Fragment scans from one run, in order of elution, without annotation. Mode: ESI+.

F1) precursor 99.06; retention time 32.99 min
51.977 320
57.026 275
57.915 329
58.065 508
71.049 831
72.044 999
80.993 682
81.045 715
90.022 330

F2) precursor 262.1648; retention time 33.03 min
61.981 60
80.087 71
97.937 62
120.024 999
136.006 115
152.865 62
190.872 77
218.928 93
244.193 65
247.894 133

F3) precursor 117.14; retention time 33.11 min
75.055 136
76.039 259
94.116 57
100.112 999

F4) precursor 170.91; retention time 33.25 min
86.037 67
99.037 67
111.031 65
118.114 70
120.024 999
135.852 69
136.006 107
147.096 72
152.903 149
153.091 132

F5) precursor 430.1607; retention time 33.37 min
120.024 225
208.953 63
318.922 145
319.925 42
320.919 233
342.019 91
368.077 100
385.103 999
395.066 54
413.077 394

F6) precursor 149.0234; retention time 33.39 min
60.033 48
78.057 49
113.932 52
118.991 89
120.024 999
121.028 55
121.101 76
131.049 53
131.076 130
147.173 51

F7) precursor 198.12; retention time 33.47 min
120.024 475
169.930 999
170.914 171
171.922 181
180.150 194
180.935 78
185.901 80
187.941 72
193.930 156
195.946 176

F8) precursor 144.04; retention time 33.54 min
50.988 50
58.065 88
61.943 53
88.029 51
100.005 82
116.003 280
119.950 69
120.024 999
127.008 211
127.087 62

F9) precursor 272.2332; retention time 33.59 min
120.024 999
153.079 131
165.102 267
190.994 145
192.992 110
201.103 104
226.927 218
231.997 171
253.885 78
255.171 91

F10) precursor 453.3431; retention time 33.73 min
209.165 298
210.149 63
210.168 52
226.191 89
336.228 193
337.232 73
435.333 883
436.336 999

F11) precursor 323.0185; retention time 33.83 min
120.024 47
251.034 103
295.024 159
304.024 999
305.028 281
306.076 54
323.019 118

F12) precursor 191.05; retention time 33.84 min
98.976 90
116.987 167
119.003 74
120.024 593
129.959 566
144.982 426
145.990 999
146.998 91
175.049 148
175.964 89

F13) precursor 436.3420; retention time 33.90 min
120.024 330
209.165 344
210.149 199
210.168 191
226.191 472
227.195 325
336.228 999
337.232 901
391.284 923
418.325 440

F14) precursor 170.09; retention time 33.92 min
81.060 57
94.894 60
101.001 58
107.944 70
120.024 999
136.006 93
141.906 63
144.148 58
145.090 64
160.869 63

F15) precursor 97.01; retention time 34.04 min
58.989 70
75.879 58
77.909 61
78.997 999
79.874 74
97.007 137

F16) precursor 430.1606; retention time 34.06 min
120.024 59
208.953 69
210.950 44
318.922 201
320.919 412
385.243 162
386.087 981
386.246 57
395.066 99
413.077 999

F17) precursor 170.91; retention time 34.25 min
63.940 78
81.094 63
89.012 72
98.123 69
120.024 999
136.005 99
138.034 64
142.006 74
152.903 94
153.091 82

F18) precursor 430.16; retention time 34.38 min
120.024 216
318.923 145
320.919 265
342.018 100
368.077 135
385.103 999
385.243 611
395.066 82
412.282 95
413.077 636

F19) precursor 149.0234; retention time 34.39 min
56.058 57
67.921 55
83.919 50
114.847 55
118.991 163
120.024 999
121.028 78
121.101 126
128.984 53
131.076 96

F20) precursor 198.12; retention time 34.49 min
120.024 341
153.912 100
154.134 90
169.930 999
170.914 167
171.922 118
180.150 251
181.918 82
193.930 217
195.946 217

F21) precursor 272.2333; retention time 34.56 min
108.044 92
120.024 999
165.102 267
190.994 107
192.992 126
201.102 181
226.927 98
231.996 78
253.899 59
254.848 54

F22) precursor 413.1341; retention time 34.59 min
120.024 68
369.080 214
378.117 138
395.066 116
396.069 143
396.127 999

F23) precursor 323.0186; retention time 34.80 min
251.034 97
295.024 130
304.024 999
305.028 239
323.019 112

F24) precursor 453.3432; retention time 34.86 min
209.165 325
210.149 72
210.168 59
226.191 104
336.228 209
337.232 75
417.322 55
435.333 999
436.337 956

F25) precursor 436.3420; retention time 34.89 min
120.024 162
209.165 275
210.149 167
210.169 76
226.191 538
227.195 188
336.228 999
337.232 668
417.322 246
418.326 302

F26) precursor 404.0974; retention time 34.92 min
120.024 999
168.862 70
171.029 94
179.949 74
220.074 70
322.748 66
331.894 105
358.059 124
359.060 321
386.087 185

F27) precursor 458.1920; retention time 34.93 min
120.024 96
351.069 75
386.087 66
396.126 67
413.135 106
414.138 999
441.128 100

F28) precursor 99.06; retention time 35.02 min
51.909 463
57.956 492
71.050 470
72.044 999
80.993 838
81.045 755
81.897 462
81.908 511
89.873 536
92.079 442

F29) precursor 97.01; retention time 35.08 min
60.987 45
65.908 43
78.997 999
79.054 77
97.008 143

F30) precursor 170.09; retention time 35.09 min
55.077 58
66.985 66
81.967 58
83.065 51
89.971 50
119.050 61
120.024 999
130.067 56
144.085 49
152.071 89

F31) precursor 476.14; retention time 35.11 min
120.024 330
350.067 124
368.077 915
413.077 277
431.088 308
450.059 91
458.135 999
459.118 144
459.281 99
466.769 99

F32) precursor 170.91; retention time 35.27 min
52.030 95
56.900 108
80.108 92
102.857 91
120.024 999
136.006 125
138.034 104
152.904 285
153.091 149
168.832 99

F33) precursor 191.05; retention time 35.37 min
116.987 168
119.003 89
120.024 259
129.959 518
144.982 411
145.990 999
146.998 62
163.050 83
175.049 113
175.964 71

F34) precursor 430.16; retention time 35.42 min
120.024 440
208.953 88
318.922 277
319.926 76
320.919 412
342.018 144
368.077 107
385.103 999
385.243 211
413.077 467

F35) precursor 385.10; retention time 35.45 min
120.024 134
277.003 54
334.728 201
335.229 90
350.066 59
367.092 135
368.077 999

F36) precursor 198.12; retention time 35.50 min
120.024 619
153.911 110
154.134 102
169.930 999
170.914 166
171.922 141
180.150 234
181.917 125
193.930 290
195.946 229

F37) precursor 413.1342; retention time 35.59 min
120.024 55
369.080 315
378.117 120
395.066 68
396.067 86
396.127 999

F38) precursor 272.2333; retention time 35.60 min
120.024 999
136.006 99
153.078 136
165.102 189
190.994 166
192.992 208
201.971 74
226.928 114
231.997 159
255.171 74

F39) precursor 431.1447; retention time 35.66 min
120.024 67
386.087 117
387.091 999
414.080 163

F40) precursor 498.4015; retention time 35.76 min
159.092 137
323.017 94
407.722 102
418.076 124
453.341 182
470.038 96
479.990 171
480.985 754
481.103 999
481.971 144

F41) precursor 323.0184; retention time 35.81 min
251.034 232
295.024 305
304.024 999
305.028 219
323.019 290

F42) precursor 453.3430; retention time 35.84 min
209.165 330
210.149 68
210.168 50
226.191 103
336.228 216
337.232 57
417.322 50
435.333 999
436.337 495

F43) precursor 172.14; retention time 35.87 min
50.002 63
113.107 182
114.091 586
116.085 67
120.024 999
140.133 62
152.082 71
154.061 90
154.134 388
155.118 344

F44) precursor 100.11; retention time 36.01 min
57.016 58
72.068 999
72.081 138
72.946 68
79.978 68
91.957 62
96.971 63

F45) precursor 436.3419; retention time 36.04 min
120.024 295
209.165 246
210.149 161
210.168 95
226.191 478
227.195 235
336.228 999
337.232 838
417.322 318
418.326 374

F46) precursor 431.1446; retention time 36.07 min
318.922 55
320.919 112
386.087 999
413.077 201

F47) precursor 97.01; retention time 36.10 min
58.065 52
78.997 999
97.008 126

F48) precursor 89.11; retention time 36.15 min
51.629 107
57.595 108
60.362 100
66.333 126
66.410 105
72.044 735
72.081 999
75.469 106
76.530 121
80.154 120

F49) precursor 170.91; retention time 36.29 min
57.934 54
61.965 43
73.985 43
74.096 51
84.881 46
107.111 46
120.024 999
152.864 58
152.904 144
159.016 49

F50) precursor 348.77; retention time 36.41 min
276.728 64
303.040 315
321.051 999
331.071 197
340.259 452
340.761 224

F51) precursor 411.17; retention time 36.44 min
120.024 469
347.842 364
365.852 274
366.108 449
367.004 298
376.082 712
385.014 279
393.108 344
394.094 999
394.140 670

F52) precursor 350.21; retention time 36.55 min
243.147 83
303.040 99
304.024 157
304.044 51
321.051 300
322.035 999
331.071 70

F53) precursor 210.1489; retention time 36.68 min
100.076 79
100.112 108
111.044 278
112.076 85
126.091 84
128.071 746
140.071 290
164.143 86
182.154 999
192.138 342

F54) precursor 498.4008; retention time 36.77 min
244.202 76
255.170 92
337.212 132
354.239 132
371.302 145
453.343 54
470.369 109
480.354 260
481.103 142
481.339 999

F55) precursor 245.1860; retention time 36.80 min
100.112 144
117.139 75
120.024 68
199.962 40
209.165 999
210.149 68
227.176 575

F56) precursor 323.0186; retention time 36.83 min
223.039 53
251.034 493
295.024 680
304.024 999
305.028 226
323.019 615

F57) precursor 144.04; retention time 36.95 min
58.065 90
100.005 232
104.092 63
116.003 165
120.024 999
127.008 215
130.001 63
134.881 60
136.006 126
141.939 69

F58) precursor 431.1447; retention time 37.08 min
318.922 80
320.919 161
386.087 999
413.077 297

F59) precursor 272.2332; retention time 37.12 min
84.061 64
120.024 999
142.139 72
172.974 66
190.994 378
192.992 522
226.928 130
231.998 79
255.171 73
259.246 71

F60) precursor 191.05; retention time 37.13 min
116.987 140
119.003 79
120.024 495
129.959 425
144.982 457
145.990 999
146.998 90
163.050 87
175.049 183
175.965 97

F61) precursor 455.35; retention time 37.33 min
209.165 271
210.168 250
226.191 101
227.195 94
336.228 100
337.232 277
418.326 97
436.336 999
437.339 129
455.349 916

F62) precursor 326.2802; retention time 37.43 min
100.112 67
182.154 86
182.190 42
199.217 75
209.165 875
210.149 741
227.176 365
308.270 999
309.254 40

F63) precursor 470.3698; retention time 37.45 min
120.024 106
226.144 116
227.147 121
243.170 116
244.174 108
353.207 64
354.211 164
434.321 141
452.332 999
453.317 91

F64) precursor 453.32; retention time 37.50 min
209.165 150
210.149 49
226.192 76
336.228 169
417.323 43
435.333 999
436.337 46

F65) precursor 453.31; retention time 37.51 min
209.165 152
210.149 49
226.192 82
336.228 169
417.323 46
435.333 999
436.337 52

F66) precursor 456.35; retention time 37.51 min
209.165 183
210.168 220
211.172 97
227.195 79
337.232 112
338.234 194
419.329 77
437.339 999
438.342 93
456.352 207

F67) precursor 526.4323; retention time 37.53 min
159.091 143
442.342 236
451.323 427
453.344 999
466.340 196
469.340 130
481.104 232
481.303 295
506.254 453
508.351 337

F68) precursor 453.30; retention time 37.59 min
209.165 129
226.191 63
336.228 135
435.333 999

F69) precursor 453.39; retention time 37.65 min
209.165 129
226.192 64
336.229 136
435.334 999

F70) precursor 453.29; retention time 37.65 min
209.165 138
210.149 43
226.192 71
336.229 148
435.334 999

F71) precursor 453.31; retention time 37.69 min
209.166 134
210.150 40
226.193 66
336.230 143
435.335 999

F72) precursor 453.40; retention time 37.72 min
209.165 135
210.149 41
226.192 66
336.229 135
435.334 999

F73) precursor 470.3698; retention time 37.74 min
120.024 343
209.165 136
210.149 165
337.213 256
343.308 170
356.245 230
435.334 328
453.338 999
454.104 245
455.087 168

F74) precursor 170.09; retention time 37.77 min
58.065 64
60.921 50
68.019 48
72.057 46
89.055 49
108.916 52
120.024 999
152.904 66
155.979 50
159.886 53

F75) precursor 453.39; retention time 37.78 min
209.165 135
210.149 41
226.192 67
336.229 143
435.334 999

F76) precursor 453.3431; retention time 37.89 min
209.166 238
210.150 84
226.193 137
336.230 246
417.326 57
435.336 999
436.339 307
453.347 423

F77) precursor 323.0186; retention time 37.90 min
223.039 49
251.034 508
295.024 688
304.024 999
305.028 237
323.019 548

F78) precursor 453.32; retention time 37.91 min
209.165 152
210.149 50
226.192 82
336.229 167
417.324 41
435.334 999
436.338 41

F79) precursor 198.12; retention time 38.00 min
120.024 464
153.911 119
169.930 999
170.154 99
170.914 200
171.922 156
180.150 212
180.934 103
193.930 167
195.946 214

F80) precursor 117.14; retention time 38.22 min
53.965 83
58.976 92
73.090 88
86.903 103
91.013 95
100.049 91
100.112 999

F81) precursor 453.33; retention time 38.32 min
209.165 116
226.191 52
336.228 112
435.333 999

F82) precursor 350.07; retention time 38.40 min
303.040 160
304.024 140
304.044 42
321.051 519
322.035 999
331.071 112

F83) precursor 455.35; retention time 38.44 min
209.165 227
210.168 214
226.191 78
227.195 79
336.228 86
337.232 231
418.326 82
436.336 999
437.339 146
455.349 697

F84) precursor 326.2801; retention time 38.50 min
100.112 57
120.024 137
182.154 72
199.217 65
209.165 889
210.149 761
227.176 354
308.270 999

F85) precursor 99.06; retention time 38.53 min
58.064 513
69.082 447
71.049 558
72.045 999
80.993 877
81.045 601
81.110 464
82.943 376
82.944 363

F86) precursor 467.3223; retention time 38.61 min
336.228 61
337.212 173
354.239 173
449.312 999
450.297 45

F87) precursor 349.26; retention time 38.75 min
276.728 203
303.040 109
321.051 407
331.071 79
340.259 999
340.761 69

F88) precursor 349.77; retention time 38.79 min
210.149 58
227.175 53
276.728 326
277.230 100
303.040 70
321.051 237
322.035 271
340.259 999
340.761 464
343.307 61

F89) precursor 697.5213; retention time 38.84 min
336.230 86
337.214 82
343.309 129
435.336 186
436.320 43
453.346 248
471.357 338
569.478 123
661.505 94
679.515 999

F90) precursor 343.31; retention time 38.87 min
120.024 77
209.165 999
227.176 430
325.296 183
326.280 150

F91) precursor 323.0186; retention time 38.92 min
223.039 89
251.034 749
295.024 999
304.024 942
305.028 212
323.019 899

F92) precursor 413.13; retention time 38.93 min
368.077 999
377.113 116
395.066 422
395.124 943

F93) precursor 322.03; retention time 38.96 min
251.034 89
295.024 117
303.040 185
304.024 999

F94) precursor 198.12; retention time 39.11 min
120.024 416
153.911 116
169.930 999
170.154 123
170.914 208
171.922 150
180.150 252
185.901 93
193.930 216
195.946 189

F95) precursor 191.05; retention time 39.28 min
116.987 139
119.003 77
120.024 173
129.959 345
144.982 360
145.990 999
162.993 60
163.050 64
175.049 151
175.964 78

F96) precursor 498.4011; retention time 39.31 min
159.092 100
337.213 203
354.240 108
382.235 134
454.349 139
455.326 132
463.294 182
481.105 443
481.304 999
482.109 122

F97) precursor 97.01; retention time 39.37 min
52.966 45
58.065 63
65.900 43
78.997 999
97.008 145

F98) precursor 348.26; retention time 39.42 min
275.720 155
284.725 65
303.040 89
321.051 345
330.246 56
331.071 71
339.252 999

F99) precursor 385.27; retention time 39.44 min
120.024 121
234.178 89
277.003 68
314.712 54
334.728 297
335.229 104
362.738 90
367.092 153
368.077 999

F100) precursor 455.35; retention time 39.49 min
209.165 173
210.168 165
226.191 63
227.195 58
336.228 66
337.232 188
418.326 65
436.336 999
437.339 152
455.350 165

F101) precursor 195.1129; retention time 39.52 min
120.024 70
152.071 54
154.086 999
167.118 124
168.102 203

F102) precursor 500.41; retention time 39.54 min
249.995 63
259.202 45
337.212 76
369.238 363
409.972 47
450.297 88
464.314 65
468.308 46
482.108 167
482.323 999

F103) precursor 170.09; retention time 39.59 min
58.065 70
76.026 49
93.057 54
95.863 45
116.945 53
120.024 999
140.161 51

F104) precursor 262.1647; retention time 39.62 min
70.000 71
79.974 55
97.093 54
102.975 56
120.024 955
136.006 57
184.834 64
235.039 57
239.154 999
252.849 59

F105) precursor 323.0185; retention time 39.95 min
223.039 26
251.034 272
252.037 66
278.045 66
295.024 358
296.027 108
305.028 125
306.029 26
306.076 99
323.019 999

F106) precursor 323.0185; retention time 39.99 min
223.039 62
251.034 504
295.024 686
304.024 999
305.028 231
323.019 546

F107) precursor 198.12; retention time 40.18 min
111.092 106
120.024 300
153.911 102
154.134 166
169.930 999
170.914 186
171.922 123
180.150 406
193.930 231
195.946 188

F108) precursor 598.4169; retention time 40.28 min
337.213 80
338.216 77
354.239 58
355.241 72
454.348 66
472.358 82
564.385 223
580.408 152
581.412 999
582.395 531

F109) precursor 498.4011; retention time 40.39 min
255.171 111
337.213 146
355.224 133
471.355 78
481.104 61
481.340 999

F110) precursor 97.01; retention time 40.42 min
55.605 66
61.768 65
64.376 69
78.314 71
78.997 999
80.100 75
82.783 76
88.341 69
95.432 70
97.008 159

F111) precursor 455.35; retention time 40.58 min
209.165 180
210.149 42
210.168 172
226.191 56
227.195 53
336.228 56
337.232 167
418.326 55
436.336 999
437.339 179

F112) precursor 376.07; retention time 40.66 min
120.024 73
321.051 83
323.019 131
331.072 133
341.029 999
349.082 582
357.229 91
359.040 577

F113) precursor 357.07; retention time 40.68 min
216.123 106
250.155 999
291.194 85
340.045 63
347.740 93
348.242 45

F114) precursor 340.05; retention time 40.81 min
120.024 84
210.149 249
227.175 155
276.728 999
290.707 336
291.209 163
322.035 937
330.246 70
330.738 485
331.253 694

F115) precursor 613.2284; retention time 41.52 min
368.077 135
368.255 53
413.079 77
471.353 69
505.104 999
568.106 82
568.171 350
594.422 425
595.162 82
595.428 179

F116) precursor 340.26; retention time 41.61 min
209.165 45
210.149 233
227.176 147
228.159 40
276.728 999
277.230 41
322.035 985
330.246 119
330.749 54
331.254 631

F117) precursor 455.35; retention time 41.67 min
209.165 170
210.149 46
210.168 168
226.191 55
227.195 53
336.228 63
337.232 180
418.326 63
436.336 999
437.339 163

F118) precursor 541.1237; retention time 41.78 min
201.102 999
202.106 671
524.118 335

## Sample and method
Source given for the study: environmental samples
Acquired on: LTQ Orbitrap Velos Pro
Sample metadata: time: day 28; material: stream water; microcosm type: biotic; health: hydraulic fracturing impacted; treatment: DBNPA biocide; setting: Laurel stream
Data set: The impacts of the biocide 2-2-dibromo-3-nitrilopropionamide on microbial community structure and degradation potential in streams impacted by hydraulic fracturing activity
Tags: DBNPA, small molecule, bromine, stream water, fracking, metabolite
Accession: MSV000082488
